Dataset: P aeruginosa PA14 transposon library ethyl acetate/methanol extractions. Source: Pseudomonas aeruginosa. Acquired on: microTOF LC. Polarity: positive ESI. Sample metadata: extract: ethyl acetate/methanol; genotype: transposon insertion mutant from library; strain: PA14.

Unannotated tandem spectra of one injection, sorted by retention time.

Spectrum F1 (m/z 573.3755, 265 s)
[91.0549, 4], [159.0666, 13], [160.0748, 2], [186.0942, 3], [198.0968, 7], [202.0837, 3], [229.1477, 3], [239.1051, 4], [270.1935, 7], [284.2028, 3], [284.9770, 2], [286.1820, 100], [287.1799, 10], [288.1988, 49], [289.2053, 7], [290.1979, 6], [299.2142, 3], [429.1763, 2], [446.0836, 2], [484.2103, 3]

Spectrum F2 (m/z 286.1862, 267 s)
[130.0666, 10], [132.0432, 6], [145.0515, 4], [146.0616, 12], [147.0675, 12], [156.0813, 7], [158.0616, 19], [159.0694, 100], [160.0750, 12], [162.0562, 26], [171.0691, 5], [172.0772, 31], [173.0843, 5], [174.0586, 11], [175.0630, 63], [176.0708, 15], [180.0818, 4], [183.0685, 15], [184.0769, 77], [185.0849, 11], [186.0703, 6], [187.0668, 9], [188.0711, 27], [189.0746, 6], [198.0916, 73], [199.0972, 11], [200.1018, 7], [201.0786, 4], [202.0844, 5], [212.1068, 8], [226.1233, 11], [228.1357, 5], [240.1390, 12], [268.1692, 5], [270.1881, 6], [284.2009, 14]

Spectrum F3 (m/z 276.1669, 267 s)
[130.0687, 3], [146.0597, 6], [147.0679, 12], [159.0690, 5], [160.0710, 3], [173.0831, 2], [174.0838, 2], [175.0626, 60], [176.0697, 6], [188.0698, 12], [189.0791, 4], [202.0837, 3], [273.2040, 23], [274.1844, 100], [276.1682, 3]

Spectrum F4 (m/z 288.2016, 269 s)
[116.0509, 2], [130.0663, 3], [133.0554, 2], [134.0588, 3], [144.0462, 6], [145.0516, 4], [146.0614, 11], [147.0691, 8], [158.0613, 6], [159.0693, 100], [160.0722, 6], [162.0555, 30], [172.0764, 24], [173.0832, 7], [174.0628, 7], [175.0628, 83], [176.0716, 8], [183.0719, 3], [184.0781, 7], [186.0679, 24], [187.0992, 5], [188.0715, 20], [189.0766, 4], [198.0899, 9], [199.0973, 3], [200.1073, 5], [201.0791, 2], [202.0902, 7], [214.1263, 3], [226.1203, 3], [229.1319, 2], [242.1530, 4], [270.1873, 4], [271.1918, 4], [286.1835, 45]

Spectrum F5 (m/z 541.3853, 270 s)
[270.1849, 60], [271.1871, 9], [272.2031, 100], [273.2044, 17], [288.1974, 6], [309.7805, 3], [433.5053, 2]

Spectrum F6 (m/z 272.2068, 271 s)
[158.0606, 1], [159.0695, 40], [160.0724, 4], [168.0824, 1], [172.0770, 19], [173.0804, 5], [175.0611, 1], [184.0762, 9], [185.0824, 3], [186.0864, 3], [270.1852, 11], [272.2030, 100]

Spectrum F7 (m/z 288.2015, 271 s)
[130.0688, 1], [144.0455, 1], [146.0609, 2], [147.0697, 2], [158.0618, 3], [159.0686, 39], [160.0727, 3], [162.0551, 7], [172.0762, 9], [173.0830, 2], [174.0595, 1], [175.0639, 16], [176.0687, 4], [186.0890, 12], [187.0906, 1], [188.0726, 5], [189.0778, 1], [200.1027, 2], [202.0874, 1], [214.1234, 2], [242.1561, 1], [270.1865, 2], [286.1842, 9], [288.1982, 100]

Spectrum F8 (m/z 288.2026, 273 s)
[144.0446, 3], [146.0613, 5], [147.0686, 7], [158.0615, 8], [159.0694, 100], [160.0737, 11], [162.0568, 27], [163.0570, 3], [172.0764, 22], [173.0853, 5], [175.0643, 49], [176.0689, 9], [186.0873, 25], [188.0725, 11], [189.0787, 3], [200.1057, 3], [202.0868, 3], [214.1250, 3], [228.1416, 3], [270.1861, 4], [286.1826, 16]

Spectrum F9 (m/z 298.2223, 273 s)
[69.9000, 1], [125.9494, 1], [145.0527, 1], [146.0601, 1], [158.0632, 2], [159.0690, 43], [160.0759, 9], [161.0764, 1], [171.9943, 1], [172.0764, 33], [173.0829, 6], [174.0856, 2], [175.0627, 2], [176.0744, 2], [177.0423, 1], [183.0658, 2], [184.0759, 5], [185.0877, 3], [186.0912, 4], [187.0955, 1], [188.8959, 1], [196.0773, 5], [197.0862, 1], [198.0906, 3], [199.1005, 2], [200.1109, 2], [210.0923, 2], [211.0965, 3], [212.1073, 3], [225.1239, 1], [226.1214, 1], [238.1304, 1], [268.1667, 1], [291.2958, 1], [296.2007, 8], [298.2190, 100]

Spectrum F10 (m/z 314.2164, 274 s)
[130.0622, 8], [146.0652, 10], [158.0601, 15], [159.0668, 100], [160.0758, 31], [162.0523, 7], [167.0726, 9], [171.0719, 7], [172.0763, 55], [173.0769, 8], [174.0556, 24], [175.0609, 30], [176.0701, 34], [178.0660, 7], [182.0987, 7], [183.0666, 8], [184.0764, 54], [185.0862, 19], [186.0887, 13], [188.0710, 28], [196.0792, 7], [197.0791, 7], [198.0890, 18], [199.0993, 7], [200.1079, 11], [210.0901, 15], [212.1111, 15], [216.1061, 11], [224.1144, 13], [228.1069, 9], [230.1214, 12], [255.1556, 7], [271.1353, 7], [288.1061, 7], [294.1858, 8], [296.2003, 17]

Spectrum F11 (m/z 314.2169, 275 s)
[132.0528, 7], [145.0535, 7], [146.0581, 7], [158.0603, 10], [159.0693, 100], [160.0723, 29], [161.0863, 8], [162.0543, 20], [163.0565, 9], [172.0758, 70], [173.0796, 32], [174.0572, 18], [175.0624, 52], [176.0670, 11], [180.0832, 9], [184.0753, 65], [185.0825, 18], [186.0837, 10], [187.1059, 7], [188.0662, 20], [189.0713, 9], [196.0676, 9], [197.0815, 10], [198.0928, 23], [199.0978, 7], [202.0872, 12], [203.1001, 9], [207.0250, 7], [210.0875, 13], [212.1056, 18], [216.1049, 19], [224.0981, 10], [225.0497, 15], [244.1372, 10], [296.2033, 13], [312.2038, 12]

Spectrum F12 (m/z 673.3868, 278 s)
[169.0521, 8], [182.9944, 9], [211.1354, 11], [229.0417, 10], [288.1928, 8], [297.1349, 5], [307.1498, 6], [315.0953, 36], [333.1775, 12], [334.1143, 10], [334.7321, 8], [357.1962, 11], [381.2628, 68], [382.2574, 37], [413.1918, 6], [503.2432, 32], [504.2324, 10], [527.3156, 32], [571.2770, 6], [610.6448, 16], [673.3832, 100]

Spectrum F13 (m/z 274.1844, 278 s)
[122.0599, 9], [146.0639, 14], [147.0719, 11], [154.0126, 8], [158.0572, 6], [159.0673, 11], [160.0701, 9], [172.0776, 13], [175.0589, 34], [186.0630, 36], [188.0839, 4], [189.0799, 6], [202.0839, 11], [212.0626, 7], [215.0994, 6], [230.0461, 8], [230.1138, 8], [266.2809, 8], [272.0113, 5], [272.1974, 100], [274.1813, 71]

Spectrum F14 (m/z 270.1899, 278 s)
[130.0670, 13], [146.0575, 11], [158.1965, 15], [159.0682, 100], [167.0690, 17], [172.0802, 26], [174.0584, 22], [184.0779, 36], [185.0848, 20], [186.0606, 60], [187.0520, 15], [188.0646, 17], [209.1488, 20], [234.9445, 10], [242.1308, 12], [247.0052, 12]

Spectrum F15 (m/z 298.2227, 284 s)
[130.0669, 1], [158.0627, 1], [159.0692, 42], [160.0720, 5], [172.0763, 45], [173.0831, 7], [174.0810, 1], [184.0771, 4], [185.0850, 2], [186.0924, 5], [196.0762, 1], [198.0932, 4], [199.0976, 2], [200.1109, 1], [296.2042, 4], [298.2183, 100]

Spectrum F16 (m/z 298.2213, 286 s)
[129.0731, 2], [132.0444, 2], [145.0548, 4], [146.0624, 4], [156.0822, 3], [158.0652, 2], [159.0674, 25], [160.0733, 5], [167.0361, 2], [168.0818, 3], [170.0980, 2], [171.0303, 2], [172.0782, 29], [173.0787, 9], [175.0587, 4], [183.0740, 5], [184.0752, 18], [185.0814, 7], [186.0856, 5], [188.0783, 2], [194.0556, 2], [196.0748, 2], [197.0812, 9], [198.0934, 7], [199.0889, 2], [200.1060, 2], [210.0929, 19], [211.0966, 10], [212.1091, 8], [214.1056, 3], [216.1759, 2], [226.1186, 4], [228.1292, 2], [270.1538, 3], [296.2031, 39], [298.2196, 100]

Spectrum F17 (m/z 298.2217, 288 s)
[123.0832, 12], [127.0750, 12], [145.0537, 16], [158.0722, 8], [159.0685, 50], [160.0684, 15], [168.0809, 7], [170.0564, 11], [172.0763, 100], [173.0800, 40], [175.0729, 10], [181.0509, 7], [183.0634, 12], [184.0764, 99], [185.0847, 59], [186.0789, 21], [195.0602, 9], [196.0752, 30], [197.0863, 8], [198.0898, 9], [199.1048, 16], [200.1107, 8], [206.0996, 9], [210.0921, 37], [213.1128, 8], [225.1133, 7], [230.0848, 11], [242.1605, 10], [255.1761, 12], [263.1282, 8], [296.2039, 59]

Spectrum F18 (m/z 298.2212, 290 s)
[105.1229, 3], [146.0480, 3], [147.0763, 3], [157.0812, 4], [158.0573, 3], [158.1936, 3], [159.0701, 46], [160.0696, 8], [168.0794, 4], [172.0766, 24], [173.0789, 11], [174.0530, 3], [175.0635, 3], [177.0425, 4], [183.0669, 3], [184.0760, 26], [185.0836, 18], [186.0905, 6], [188.0648, 4], [195.0693, 3], [197.0864, 2], [199.1005, 3], [202.0841, 4], [210.0996, 2], [214.1192, 3], [228.1479, 3], [229.1095, 3], [279.2711, 4], [296.0587, 3], [296.1772, 6], [298.2198, 100]

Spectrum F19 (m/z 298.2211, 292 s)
[133.0060, 2], [140.0508, 1], [158.0696, 2], [159.0686, 23], [160.0751, 3], [162.0572, 2], [167.0611, 2], [168.0876, 4], [169.0895, 1], [170.0734, 2], [172.0798, 7], [173.0820, 7], [177.0651, 2], [183.0725, 2], [184.0792, 26], [185.0833, 23], [186.0927, 5], [188.1004, 2], [189.0979, 2], [198.0933, 6], [210.0970, 1], [211.0989, 5], [214.1328, 2], [225.1138, 2], [226.1287, 2], [228.1460, 2], [229.0037, 2], [254.1696, 2], [269.1705, 2], [296.2026, 16], [298.2169, 100]

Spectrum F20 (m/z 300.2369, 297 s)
[158.0654, 1], [159.0692, 33], [160.0748, 3], [168.0865, 2], [169.0938, 2], [172.0760, 21], [173.0847, 4], [177.0426, 2], [184.0779, 23], [185.0830, 10], [186.0864, 4], [198.0926, 2], [199.0961, 3], [200.0981, 2], [298.2178, 60], [300.2334, 100]

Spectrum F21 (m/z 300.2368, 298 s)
[120.0473, 1], [144.0536, 1], [146.0628, 2], [147.0684, 1], [159.0687, 28], [160.0725, 3], [168.0857, 3], [169.0770, 2], [172.0757, 15], [172.9696, 1], [173.0826, 2], [175.0610, 1], [184.0768, 21], [185.0834, 12], [186.0879, 4], [187.0883, 2], [198.0936, 2], [199.1003, 1], [201.0744, 1], [214.1220, 3], [270.2179, 1], [285.1816, 1], [298.2180, 49], [298.3470, 1], [300.2339, 100]

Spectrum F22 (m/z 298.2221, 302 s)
[142.1174, 1], [146.0557, 3], [159.0698, 41], [160.0782, 4], [168.0800, 7], [172.0773, 22], [173.0811, 5], [184.0778, 45], [185.0856, 24], [186.0908, 6], [198.0913, 8], [199.0947, 1], [203.0909, 1], [213.1156, 1], [214.1202, 1], [265.1172, 1], [298.2188, 100]

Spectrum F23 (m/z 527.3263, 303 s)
[99.0443, 5], [132.1030, 3], [169.0770, 4], [182.9944, 3], [187.0607, 6], [211.1290, 41], [212.1347, 7], [250.1810, 4], [258.1272, 3], [263.0455, 3], [276.9217, 4], [286.1836, 3], [300.2297, 3], [301.1468, 5], [315.2231, 6], [329.1347, 3], [337.1505, 3], [343.1695, 4], [357.1899, 34], [363.2571, 3], [376.1870, 3], [379.2055, 4], [380.2406, 4], [381.2603, 52], [382.2626, 8], [383.2544, 5], [406.8031, 4], [437.2029, 4], [462.2756, 3], [525.2730, 3], [527.3193, 100]

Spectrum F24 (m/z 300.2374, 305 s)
[146.0577, 1], [159.0692, 33], [160.0725, 5], [168.0809, 2], [172.0766, 15], [173.0830, 3], [184.0764, 15], [185.0842, 10], [186.0896, 4], [198.0895, 4], [214.1245, 2], [228.1321, 1], [298.2182, 28], [300.2337, 100]

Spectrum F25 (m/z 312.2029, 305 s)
[123.0126, 13], [133.0572, 17], [143.0079, 10], [146.0602, 73], [147.0680, 33], [159.0686, 16], [161.0443, 9], [162.0570, 28], [171.1222, 20], [174.0612, 42], [175.0638, 100], [176.0685, 16], [184.0653, 13], [186.0535, 23], [188.0714, 46], [189.0763, 45], [191.0133, 12], [198.1266, 13], [199.0647, 15], [200.0726, 21], [202.0809, 13], [204.1006, 10], [210.0903, 11], [219.1004, 10], [222.1300, 10], [224.1009, 12], [225.0848, 13], [226.1283, 10], [227.1061, 11], [228.0975, 10], [230.1817, 11], [235.0717, 10], [246.1170, 19], [251.1197, 23], [252.2016, 17], [263.1181, 11]

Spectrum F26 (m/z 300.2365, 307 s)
[117.0655, 14], [127.0534, 8], [145.0501, 18], [146.0575, 9], [158.1934, 11], [159.0705, 89], [160.0749, 32], [172.0750, 57], [173.0786, 16], [174.0948, 8], [175.0648, 48], [176.0683, 7], [184.0777, 41], [185.0696, 15], [186.0836, 38], [187.0956, 7], [188.1170, 7], [189.0711, 11], [198.0897, 13], [203.0182, 11], [242.1506, 15], [245.1054, 9], [270.1746, 7], [298.2140, 100], [298.3531, 9]

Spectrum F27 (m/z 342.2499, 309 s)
[85.0687, 13], [95.0884, 16], [158.0630, 19], [159.0667, 94], [160.0784, 42], [161.0440, 17], [171.0385, 18], [172.0745, 100], [174.0527, 18], [175.0632, 19], [176.0683, 16], [183.0460, 16], [184.0800, 20], [186.0859, 64], [187.0954, 13], [188.0732, 14], [196.0776, 15], [198.0929, 29], [199.1046, 15], [200.0652, 13], [201.1154, 14], [212.1275, 13], [222.0917, 15], [224.1005, 16], [230.1233, 15], [238.1205, 25], [239.1269, 18], [244.1313, 22], [245.1352, 17], [252.1405, 26], [253.2754, 18], [258.1475, 16], [268.1771, 15], [288.0844, 16], [324.2302, 46], [340.2282, 89]

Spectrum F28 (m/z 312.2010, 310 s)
[98.9745, 28], [135.1236, 35], [146.0574, 60], [149.0227, 27], [153.0253, 25], [154.0678, 31], [159.0669, 42], [162.0567, 32], [163.1458, 32], [167.0689, 25], [174.0523, 66], [175.0644, 89], [176.0728, 26], [186.0550, 53], [188.0727, 80], [189.0636, 60], [198.0896, 26], [199.0637, 60], [200.0740, 34], [202.0928, 33], [207.0522, 33], [212.0810, 52], [213.0870, 42], [216.1007, 27], [221.0725, 36], [225.0749, 26], [226.0801, 43], [230.1233, 27], [245.1035, 100], [251.1092, 24], [263.1204, 61], [264.1112, 27], [271.1812, 37], [272.1898, 33], [296.1898, 29], [298.2227, 25]

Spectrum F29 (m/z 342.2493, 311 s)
[95.0885, 15], [142.0643, 9], [144.0770, 11], [146.0499, 12], [158.0617, 24], [159.0675, 90], [159.9380, 9], [160.0751, 40], [162.0650, 15], [172.0755, 100], [173.0872, 15], [174.0529, 21], [175.0635, 19], [176.0743, 13], [183.0638, 32], [184.0739, 9], [185.0871, 26], [186.0567, 18], [188.0674, 14], [196.0765, 28], [197.0864, 9], [198.0911, 25], [200.0848, 15], [202.0840, 17], [211.0932, 17], [214.0876, 20], [219.1665, 12], [228.1745, 10], [231.1303, 13], [238.1269, 14], [242.1210, 9], [252.1409, 19], [296.2999, 13], [322.2238, 10], [325.2304, 17], [340.2278, 90]

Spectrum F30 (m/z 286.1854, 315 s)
[130.0816, 3], [139.1093, 3], [142.0642, 3], [146.0609, 6], [147.0709, 5], [148.0673, 3], [158.0572, 4], [160.1073, 5], [161.1008, 4], [170.0565, 4], [173.1039, 3], [174.0592, 5], [175.0661, 59], [176.0730, 6], [184.0718, 6], [185.0818, 6], [186.0549, 55], [187.0608, 12], [188.0690, 13], [189.0800, 6], [191.0925, 3], [193.1156, 3], [195.1048, 3], [197.0863, 3], [198.0898, 6], [199.0599, 3], [200.0662, 4], [202.0855, 11], [203.0910, 3], [211.1170, 3], [214.0910, 3], [229.1287, 3], [240.1809, 4], [259.1011, 5], [284.3324, 5], [286.1836, 100]

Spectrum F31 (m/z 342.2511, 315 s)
[158.0603, 18], [159.0667, 100], [160.0715, 18], [172.0809, 27], [173.0821, 28], [175.9923, 14], [176.0761, 17], [184.0739, 32], [186.9910, 16], [198.0914, 13], [199.0928, 28], [210.0902, 14], [216.1103, 13], [227.1070, 12], [228.1359, 14], [240.1315, 17], [245.1056, 15], [256.1648, 12], [268.1774, 16], [271.0871, 13], [301.0587, 11], [301.1582, 14], [303.1970, 14], [324.2254, 54], [325.2378, 13], [339.2723, 13]

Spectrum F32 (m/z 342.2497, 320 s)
[120.0612, 5], [130.0670, 4], [146.0611, 4], [154.9950, 6], [158.0652, 9], [158.9559, 4], [159.0711, 44], [160.0697, 6], [162.0487, 4], [170.0564, 4], [172.0818, 9], [173.0941, 7], [175.0670, 10], [176.0684, 6], [183.0720, 7], [184.0528, 8], [186.0943, 10], [189.1325, 9], [197.0832, 6], [201.1426, 8], [213.1128, 5], [271.1499, 5], [284.1707, 5], [296.1900, 4], [296.2997, 7], [324.2290, 8], [342.2446, 100]

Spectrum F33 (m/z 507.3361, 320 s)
[83.0876, 9], [85.0335, 7], [97.0688, 18], [107.0924, 11], [111.1202, 12], [115.0786, 9], [129.0513, 12], [135.1232, 18], [152.9666, 5], [153.0451, 6], [153.1258, 75], [154.1340, 20], [171.0580, 9], [171.1401, 93], [225.1228, 11], [239.0855, 9], [285.2355, 11], [305.0199, 9], [364.3635, 7], [505.3207, 19], [507.3365, 100]

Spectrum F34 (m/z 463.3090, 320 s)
[169.1101, 12], [171.0553, 10], [225.9269, 7], [263.1179, 13], [272.2005, 13], [307.2057, 7], [375.2603, 7], [377.1767, 9], [426.9742, 11], [463.3058, 100]

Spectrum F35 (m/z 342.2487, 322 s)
[158.0650, 43], [159.0642, 100], [172.0769, 100], [175.0676, 37], [184.0796, 40], [186.0861, 40], [187.0930, 48], [188.0698, 44], [199.0956, 44], [200.1131, 35], [238.1302, 43], [301.1578, 30], [324.2438, 79], [325.2372, 59], [340.0589, 46]

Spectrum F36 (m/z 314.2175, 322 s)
[85.0687, 7], [121.0549, 9], [146.0633, 24], [147.0725, 6], [154.0203, 8], [159.0602, 6], [174.0610, 11], [175.0625, 43], [176.0759, 5], [186.0576, 24], [187.0654, 8], [188.0701, 19], [198.0895, 6], [199.0776, 4], [200.1131, 6], [212.0866, 12], [213.0846, 6], [219.1755, 6], [227.0970, 8], [263.1176, 4], [264.1215, 6], [297.0789, 7], [312.2002, 10], [314.2160, 100]

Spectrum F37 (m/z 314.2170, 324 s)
[105.0705, 16], [122.1021, 13], [146.0621, 19], [147.0683, 12], [154.0204, 10], [158.0651, 10], [172.1072, 14], [174.0527, 13], [175.0629, 84], [176.0683, 10], [182.0643, 11], [183.0719, 15], [186.0535, 42], [188.0733, 48], [189.0739, 18], [192.0716, 10], [197.0862, 20], [200.0735, 20], [209.0934, 9], [212.0718, 14], [213.0755, 10], [260.0681, 10], [296.3215, 10], [297.3428, 9], [312.1929, 26], [314.2146, 100]

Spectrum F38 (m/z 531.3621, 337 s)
[81.0723, 19], [83.0875, 4], [85.0668, 5], [95.0864, 25], [97.0649, 4], [105.0704, 9], [107.0857, 4], [111.0797, 10], [111.1267, 4], [119.0873, 12], [127.0748, 6], [129.0656, 7], [133.1069, 7], [135.1185, 30], [137.1324, 31], [149.1315, 4], [153.1269, 100], [155.1456, 14], [161.1308, 37], [162.1245, 7], [163.1494, 11], [164.1568, 5], [171.1426, 37], [172.1457, 5], [179.1448, 22], [180.1472, 16], [181.1576, 44], [182.1588, 11], [186.1028, 6], [197.1487, 6], [199.1696, 20], [252.1404, 5], [276.1476, 7], [283.2685, 5], [286.1833, 6], [333.1127, 4]

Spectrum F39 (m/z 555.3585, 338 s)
[155.0502, 10], [159.0279, 8], [169.0509, 10], [187.0558, 8], [189.0094, 7], [191.0127, 9], [211.1256, 34], [220.8866, 9], [229.1377, 11], [237.1474, 26], [239.0850, 7], [239.1652, 42], [240.1901, 6], [245.1349, 11], [255.1246, 7], [299.3571, 7], [300.0965, 6], [333.1705, 8], [357.1919, 63], [358.1839, 9], [365.1296, 6], [383.2086, 19], [384.2025, 8], [385.2180, 28], [407.2701, 37], [408.2744, 13], [409.2943, 64], [410.2918, 18], [411.1980, 7], [411.3587, 11], [424.9474, 8], [451.2946, 7], [511.3988, 7], [552.6755, 7], [553.3264, 23], [555.3505, 100]

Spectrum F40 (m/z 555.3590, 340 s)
[161.0358, 4], [185.0173, 3], [187.0604, 3], [193.1152, 2], [211.1277, 22], [213.1311, 4], [221.1331, 3], [236.0004, 3], [237.1475, 8], [239.1622, 11], [269.1010, 4], [283.1611, 2], [297.1667, 3], [317.1893, 5], [335.1398, 5], [357.1902, 18], [358.1961, 4], [385.2236, 6], [386.2169, 9], [387.2357, 3], [407.2787, 7], [409.2906, 25], [410.2936, 11], [411.2939, 3], [412.2199, 3], [416.2805, 2], [437.2154, 2], [451.2406, 6], [534.2507, 6], [535.3267, 3], [552.6308, 4], [553.3203, 4], [555.3517, 100]
